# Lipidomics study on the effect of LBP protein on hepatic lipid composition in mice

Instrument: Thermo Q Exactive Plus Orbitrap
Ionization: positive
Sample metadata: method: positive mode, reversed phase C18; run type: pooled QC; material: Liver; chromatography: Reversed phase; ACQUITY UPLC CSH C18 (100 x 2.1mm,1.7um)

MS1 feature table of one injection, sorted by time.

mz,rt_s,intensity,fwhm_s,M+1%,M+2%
769.5982,738,2.5e6,14,49,-
800.6560,738,1.8e6,8,49,-
719.5622,738,1.3e6,7,48,-
654.5832,738,8.2e5,7,-,-
632.6010,738,5.2e5,7,-,-
785.5706,738,5.0e5,9,-,-
824.6617,740,2.2e6,5,49,-
792.6751,740,6.7e5,13,58,-
795.6123,740,4.8e5,11,61,-
822.6368,740,3.9e5,5,-,-
838.6325,741,6.3e6,8,54,-
812.6187,741,4.2e6,8,-,-
994.7212,741,1.8e6,4,-,-
802.6823,741,1.8e6,7,49,-
770.6521,741,1.3e6,8,55,-
646.5806,741,4.7e5,5,-,-
629.5545,741,4.7e5,7,54,-
775.6709,741,4.5e5,9,-,-
1242.0090,742,3.4e6,5,160,-
903.6588,742,2.7e6,5,57,-
764.6442,742,2.4e6,16,61,-
972.7386,742,2.3e6,7,64,-
836.1706,742,1.9e6,5,-,-
864.6486,742,7.7e5,7,-,-
913.6107,742,7.4e5,5,-,-
426.3209,742,4.8e5,5,-,-
851.6428,744,8.6e6,7,51,18
203.4185,744,8.3e6,7,14,-
842.6671,744,6.1e6,9,54,-
203.6692,744,4.3e6,7,-,-
1648.3490,744,4.0e6,5,116,-
203.6753,744,2.9e6,7,-,-
208.9138,744,1.5e6,7,-,-
841.1487,744,1.5e6,5,70,-
208.9201,744,9.1e5,5,-,-
1239.5041,744,7.8e5,5,-,-
209.1647,744,7.3e5,5,-,-
209.1707,744,4.8e5,5,-,-
203.4246,745,5.6e6,7,13,-
591.4988,745,4.3e6,9,35,-
892.6831,745,3.7e6,8,66,23
586.5432,745,2.3e6,7,31,-
551.5058,745,7.2e5,8,-,-
299.2591,745,6.8e5,264,-,-
1600.3510,746,6.1e6,5,109,49
683.5041,746,3.4e6,5,41,-
946.7234,746,3.4e6,6,48,-
690.6069,746,2.6e6,5,-,-
732.5940,746,2.1e6,6,44,-
759.5757,746,1.0e6,18,-,-
256.2644,746,6.1e5,20,-,-
341.3062,747,7.0e6,6,21,-
645.5486,747,5.2e6,4,46,-
688.5898,747,4.4e6,7,36,-
782.6099,747,3.8e6,6,47,-
1222.3501,747,1.8e6,5,-,-
715.6087,747,1.4e6,6,-,-
301.5402,747,1.0e6,11,-,-
627.5364,747,7.4e5,14,-,-
1574.3358,749,1.1e7,6,102,59
866.6672,749,8.1e6,6,66,-
633.4888,749,7.8e6,7,38,13
1212.0387,749,6.6e6,5,83,41
819.6987,749,5.0e6,7,55,-
825.6279,749,4.3e6,8,49,28
595.5327,749,3.6e6,6,51,-
1404.1782,749,3.3e6,5,81,40
714.6072,749,1.9e6,6,-,-
1596.3155,749,1.8e6,6,116,-
202.4159,749,7.5e5,10,-,-
1202.9840,750,1.5e6,5,138,-
301.5488,750,1.5e6,9,-,-
814.6369,750,1.4e6,6,41,-
756.5928,750,1.4e6,7,47,-
630.6206,750,1.0e6,8,-,-
202.4102,750,9.8e5,7,-,-
888.6466,750,6.8e5,7,-,-
811.6093,750,6.0e5,22,-,-
202.6661,750,4.3e5,7,-,-
283.1914,750,4.0e5,58,-,-
1238.0548,751,5.4e6,6,95,34
1430.1926,751,1.7e6,6,96,-
202.6615,751,5.2e5,9,-,-
271.2276,751,4.2e5,108,-,-
621.5487,752,5.1e6,7,50,12
663.4568,752,7.5e5,17,-,-
770.6538,752,7.2e5,5,-,-
887.5956,752,6.4e5,9,-,-
666.6065,753,5.4e6,6,36,9
877.6424,753,1.3e6,11,-,-
1040.3403,753,9.6e5,5,-,-
605.6095,753,7.6e5,11,-,-
826.6716,753,5.8e5,6,-,-
692.5851,753,5.2e5,4,-,-
808.5854,753,5.1e5,12,-,-
868.6792,755,3.4e6,13,54,16
711.5176,755,2.2e6,5,-,-
1041.3421,755,1.1e6,5,94,-
705.5001,755,7.8e5,6,-,-
773.4879,755,5.8e5,5,-,-
601.5206,756,6.7e5,7,39,-
890.6630,756,4.7e5,7,69,-
552.5734,756,3.9e5,7,-,-
903.6578,757,5.2e5,7,69,-
1023.6999,759,4.0e5,5,65,-
758.6085,760,1.7e6,6,57,-
864.6484,760,8.6e5,6,56,-
737.5331,760,5.0e5,8,45,-
842.6663,761,7.9e6,6,53,14
746.6109,761,6.2e6,6,54,12
685.5201,761,3.6e6,8,44,14
796.5856,761,2.5e6,8,52,14
692.6219,761,1.8e6,8,41,13
494.5315,761,1.5e6,6,33,-
269.2271,761,1.5e6,8,-,-
1290.0807,761,1.3e6,6,82,34
367.3218,761,7.8e5,6,-,-
647.5637,761,7.8e5,8,47,-
770.6537,761,5.3e5,6,36,-
749.5507,761,4.3e5,5,-,-
774.6036,763,1.2e7,8,52,14
341.3061,763,3.3e6,8,21,-
337.2746,763,3.0e6,6,25,-
800.6194,763,3.0e6,8,49,16
748.5875,763,1.3e6,6,55,-
629.5534,763,1.2e6,9,40,-
764.6422,763,8.5e5,9,53,-
818.5674,763,7.7e5,8,32,-
263.2380,763,6.1e5,34,-,-
822.6004,763,5.5e5,8,34,-
611.6117,763,4.3e5,6,-,-
770.5693,763,4.2e5,8,-,-
665.6604,763,4.1e5,5,-,-
566.5526,764,2.9e6,8,39,-
707.7053,764,1.9e6,5,55,-
721.7209,764,1.7e6,5,46,-
1263.1174,764,1.2e6,8,56,-
664.6366,764,1.1e6,6,-,-
285.2221,764,1.1e6,5,-,-
658.5568,764,1.0e6,6,43,-
782.6511,764,8.7e5,7,-,-
411.3999,764,8.0e5,5,31,-
850.6358,764,7.2e5,7,61,-
428.4266,764,5.4e5,5,-,-
481.4748,764,5.0e5,7,-,-
902.7025,764,4.7e5,5,-,-
678.6538,764,4.1e5,5,68,-
1237.0974,765,8.4e5,7,94,-
1236.1592,765,8.4e5,7,-,-
827.7037,765,5.9e5,7,-,-
667.6739,765,5.6e5,7,-,-
681.6899,766,2.6e6,5,47,-
695.7057,766,2.0e6,5,53,-
463.4501,766,1.9e6,7,30,-
638.6210,766,1.5e6,7,38,-
1210.1440,766,1.5e6,5,81,-
632.5408,766,1.5e6,7,44,32
652.6383,766,7.4e5,4,-,-
782.6093,766,5.6e5,9,-,-
810.6859,768,1.2e7,8,55,18
792.6741,768,2.5e6,8,56,-
824.6212,768,1.5e6,8,54,-
848.6425,768,9.9e5,5,61,-
855.7430,768,3.9e5,5,-,-
815.7029,769,6.6e6,8,54,18
837.6855,769,1.5e6,7,60,19
1262.1757,769,1.0e6,10,82,-
628.6058,770,1.0e7,6,46,11
823.6696,770,4.8e6,6,52,-
684.5738,770,1.7e6,5,53,17
1314.2075,770,1.5e6,5,80,-
690.6545,770,1.5e6,6,36,-
688.5911,770,1.3e6,6,47,-
747.7377,770,1.2e6,6,50,-
733.7218,770,1.1e6,8,50,-
693.5460,770,9.5e5,8,44,-
1023.7006,770,7.3e5,6,74,-
1018.7450,770,6.3e5,6,56,-
704.6696,770,5.2e5,5,-,-
705.6668,770,4.8e5,6,-,-
1452.2593,772,9.5e5,5,89,-
695.5621,772,8.5e5,19,44,-
789.6876,773,1.0e7,6,50,12
766.6589,773,6.1e6,6,53,13
822.6263,773,1.8e6,6,57,-
788.6187,773,1.2e6,5,-,-
664.6379,773,1.0e6,6,26,-
1288.1912,773,8.3e5,5,-,-
829.7272,773,7.7e5,5,54,-
874.6389,773,7.0e5,8,44,-
1426.2438,773,6.7e5,8,91,49
804.6501,773,4.7e5,5,-,-
830.6663,773,4.6e5,19,-,-
201.6596,773,4.0e5,6,-,-
885.7901,773,3.9e5,6,64,-
602.5901,774,8.4e6,6,47,19
811.6700,774,1.7e6,6,56,-
658.5576,774,1.3e6,6,39,-
721.7218,774,7.7e5,6,49,-
708.7096,774,4.2e5,6,-,-
598.5623,776,1.3e6,6,48,-
1289.1360,776,6.4e5,5,81,34
868.6827,776,6.0e5,8,67,-
742.6016,776,4.8e5,6,43,-
664.5913,777,1.0e7,8,45,11
827.7040,777,3.2e6,8,55,-
685.5202,777,2.3e6,5,46,16
692.6219,777,9.0e5,8,45,-
522.4457,777,8.3e5,6,50,-
849.6864,777,7.7e5,9,49,-
628.5558,777,6.9e5,22,-,-
647.5654,777,6.9e5,6,48,-
960.7379,778,9.2e5,5,58,-
982.7209,778,5.9e5,5,62,-
732.6177,779,2.4e6,7,49,-
737.5723,779,2.0e6,6,48,-
654.5702,779,1.5e6,7,-,-
760.6490,779,8.4e5,7,-,-
659.5261,779,8.3e5,6,40,-
681.5464,779,5.8e5,6,59,-
682.6010,779,5.1e5,6,-,-
753.5457,779,5.1e5,6,-,-
832.6251,779,3.7e5,6,-,-
833.7136,781,6.1e6,7,53,16
855.6970,781,2.3e6,7,46,12
690.6068,781,1.2e6,19,49,-
676.5905,781,6.6e5,7,-,-
901.6127,781,6.5e5,8,60,-
743.7093,781,5.0e5,6,43,-
687.6477,781,4.2e5,6,-,-
808.6248,781,4.1e5,6,-,-
839.6434,782,4.9e6,6,55,19
891.6579,782,3.8e6,8,52,12
824.1722,782,2.3e6,7,22,-
200.4188,782,2.2e6,7,15,-
1624.3500,782,1.8e6,6,-,-
200.4248,782,1.3e6,7,-,-
200.6695,782,1.1e6,7,-,-
1224.0120,782,1.1e6,6,155,-
1602.3696,782,1.0e6,6,102,-
626.5747,782,8.5e5,8,37,-
205.9142,782,7.2e5,6,-,-
828.6454,782,7.1e5,6,70,-
200.6755,782,6.7e5,7,-,-
885.6405,782,6.5e5,9,65,-
821.1640,782,6.5e5,6,-,-
921.6375,782,4.6e5,9,74,-
1258.5095,782,4.4e5,6,-,-
854.6565,782,4.1e5,6,-,-
900.6068,782,3.9e5,8,-,-
205.9204,782,3.9e5,6,-,-
776.6566,784,1.9e6,7,49,21
740.6456,784,1.4e6,13,49,17
631.5310,784,1.2e6,9,52,-
959.6457,784,5.9e5,9,63,-
878.7046,784,5.2e5,7,-,-
881.6279,784,4.8e5,9,49,58
769.6735,784,4.5e5,15,-,-
745.6003,785,1.6e6,13,43,-
657.5465,785,1.3e6,6,-,-
672.5970,785,1.0e6,6,38,-
677.5513,785,1.0e6,5,-,-
655.5724,785,7.5e5,12,-,-
716.6231,785,3.9e5,9,58,-
721.5770,785,3.7e5,8,-,-
794.6909,786,2.6e6,14,57,-
834.1497,786,8.3e5,6,-,-
833.1514,786,8.2e5,5,-,-
652.5907,786,7.0e5,9,56,-
467.3753,786,4.8e5,13,-,-
268.9795,786,4.3e5,4,-,-
227.1287,786,3.7e5,89,-,-
771.6145,787,1.0e7,13,53,15
766.6592,787,8.3e6,14,55,18
859.2548,787,4.7e6,8,81,53
787.5872,787,2.0e6,13,-,-
208.0577,787,1.9e6,6,-,-
208.3077,787,1.5e6,6,43,-
1296.3682,787,1.5e6,5,69,43
208.5573,787,1.4e6,6,20,-
1294.3682,787,1.2e6,5,92,-
875.2683,787,1.2e6,6,63,29
873.2703,787,1.1e6,6,-,-
874.2693,787,1.1e6,6,-,-
208.0640,787,1.1e6,6,-,-
863.2724,787,1.1e6,5,-,-
208.3141,787,8.3e5,6,-,-
834.3360,787,7.8e5,6,-,-
208.5636,787,6.9e5,6,-,-
644.5978,787,6.4e5,8,-,-
817.2194,787,6.3e5,5,71,77
834.1684,787,6.2e5,5,-,-
301.5433,787,5.1e5,22,-,-
653.5512,787,4.6e5,5,-,-
789.5902,787,4.2e5,12,-,-
548.4612,789,1.2e6,8,51,-
831.6712,789,1.1e6,16,-,-
622.6168,789,9.0e5,6,52,-
852.6889,789,6.9e5,7,59,-
850.7528,789,5.5e5,12,59,-
827.7058,789,3.9e5,9,-,-
680.5863,790,3.3e6,7,49,-
685.5416,790,2.4e6,7,48,-
596.6009,790,1.6e6,7,34,-
708.6174,790,1.0e6,7,45,-
618.5832,790,9.2e5,7,56,-
701.5156,790,4.2e5,5,-,-
719.5626,791,8.2e5,5,46,-
714.6071,791,5.6e5,5,-,-
695.5624,793,1.8e6,7,47,-
690.6061,793,1.5e6,7,44,14
596.5468,793,1.0e6,5,41,-
788.5883,793,9.2e5,13,-,-
836.7373,793,6.0e5,13,56,-
711.5623,793,5.8e5,7,54,-
288.9232,793,5.7e5,27,-,-
918.6981,793,5.5e5,5,71,-
857.6871,793,4.8e5,12,41,-
856.6812,793,4.4e5,5,-,-
666.6432,794,2.4e6,7,50,-
688.6252,794,2.0e6,8,48,-
706.6020,794,1.1e6,7,54,-
820.6674,794,9.5e5,7,60,-
820.7065,794,8.0e5,13,53,23
798.6847,794,6.9e5,6,-,-
493.3911,794,5.1e5,16,39,-
656.5988,795,1.1e7,7,47,12
634.6168,795,9.7e6,7,47,12
616.6060,795,4.3e6,7,47,11
797.6304,795,3.2e6,13,50,18
792.6750,795,2.7e6,12,64,-
624.6324,795,8.5e5,8,40,-
672.5727,795,7.8e5,7,51,19
813.6032,795,6.8e5,11,45,-
648.6327,795,6.2e5,7,45,-
657.5489,795,5.7e5,7,-,-
735.7378,795,5.1e5,7,51,-
721.7218,795,5.0e5,7,54,-
652.5913,795,4.5e5,7,-,-
508.5478,797,1.0e7,7,38,7
640.6273,797,3.0e6,7,41,10
662.6091,797,2.0e6,7,46,9
669.5466,797,1.4e6,7,45,-
595.6532,797,9.7e5,8,42,-
609.6686,797,9.6e5,7,44,-
664.5905,797,7.2e5,8,56,-
834.6035,797,6.5e5,6,-,-
530.5298,797,5.8e5,7,-,-
758.6101,797,4.0e5,11,43,-
522.4456,798,7.5e5,7,-,-
226.9525,798,5.4e5,24,-,-
267.2119,799,2.0e6,7,23,-
1114.3609,799,6.1e5,5,89,89
608.6009,801,1.2e7,7,45,9
590.5900,801,5.7e6,7,41,9
548.5427,801,4.3e6,7,43,9
695.7061,801,5.9e5,5,-,-
647.5598,801,5.8e5,7,-,-
709.7220,801,4.4e5,7,51,-
652.6383,802,5.1e5,7,-,-
828.6890,802,4.2e5,23,-,-
852.6934,804,1.4e6,7,48,21
836.6422,804,6.8e5,5,-,-
820.6671,805,1.0e7,7,52,15
798.6853,805,8.7e6,7,53,15
803.7036,805,3.4e6,7,49,14
780.6742,805,1.6e6,7,49,13
830.7115,805,1.6e6,7,54,18
818.6664,805,1.5e6,7,46,-
870.6985,805,8.7e5,8,47,-
825.6858,805,6.5e5,8,-,-
764.5769,805,4.2e5,15,63,-
773.3599,805,3.7e5,7,-,-
760.6235,806,5.4e5,11,58,-
634.6167,808,6.3e6,5,45,13
656.5982,808,6.1e6,7,48,9
616.6057,808,2.5e6,5,48,-
841.7194,808,1.6e6,8,62,-
603.5353,808,5.0e5,12,51,-
772.6275,809,1.0e7,7,58,19
758.5729,809,4.1e6,5,45,-
760.5878,809,3.9e6,5,41,-
810.6035,809,3.2e6,5,47,29
786.6030,809,3.1e6,5,-,-
782.5716,809,3.0e6,5,47,-
765.5255,809,2.5e6,7,52,16
974.7539,809,2.3e6,8,60,21
806.5734,809,2.2e6,5,55,-
834.6035,809,1.6e6,5,-,-
768.5585,809,1.5e6,5,-,-
784.5873,809,1.5e6,5,-,-
852.8051,809,1.5e6,5,54,-
808.5862,809,1.4e6,5,32,-
996.7364,809,1.4e6,5,72,-
579.5372,809,1.3e6,7,43,-
788.6218,809,1.1e6,5,50,-
880.8346,809,9.5e5,5,-,-
878.8180,809,8.8e5,5,-,-
780.5547,809,6.7e5,8,-,-
824.7746,809,6.1e5,7,54,-
